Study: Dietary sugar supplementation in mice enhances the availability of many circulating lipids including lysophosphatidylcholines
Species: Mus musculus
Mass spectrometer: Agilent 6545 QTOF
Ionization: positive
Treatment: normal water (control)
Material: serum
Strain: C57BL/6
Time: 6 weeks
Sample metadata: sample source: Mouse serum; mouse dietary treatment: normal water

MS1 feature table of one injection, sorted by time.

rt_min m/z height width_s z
24.24 936.6 3.6e2 12 -
24.25 860.8 1.7e3 6 1
24.25 271.2 9.6e2 6 -
24.25 231.2 8.9e2 6 -
24.25 204.2 8.3e2 6 -
24.25 306.3 7.8e2 6 -
24.25 303.2 5.2e2 8 -
24.27 190.2 7.5e2 7 -
24.27 429.4 4.2e2 22 -
24.28 886.8 1.6e3 5 1
24.28 746.7 4.4e2 6 -
24.28 1646.4 4.2e2 2 1
24.29 937.8 1.1e3 3 -
24.29 678.6 1.0e3 4 -
24.29 1055.9 4.1e2 3 1
24.29 672.4 3.8e2 12 -
24.30 989.9 2.1e3 3 -
24.30 440.4 4.0e2 9 -
24.30 698.6 3.8e2 4 -
24.30 1018.9 3.3e2 3 1
24.30 482.4 3.2e2 3 -
24.30 744.6 3.0e2 2 -
24.31 936.8 1.7e3 5 1
24.31 1014.9 1.4e3 5 1
24.31 936.9 1.0e3 5 1
24.31 980.9 1.0e3 4 1
24.31 1026.9 9.9e2 6 1
24.31 711.5 9.4e2 6 1
24.31 883.8 9.2e2 4 1
24.31 1041.0 4.4e2 4 -
24.31 915.8 4.2e2 2 -
24.31 994.9 3.8e2 4 1
24.31 1143.0 2.9e2 3 -
24.32 990.9 1.1e3 5 -
24.32 721.6 9.7e2 5 1
24.32 935.8 7.9e2 4 -
24.32 977.9 6.9e2 6 -
24.32 1006.9 5.5e2 8 1
24.32 731.6 5.4e2 4 -
24.32 515.4 5.3e2 4 -
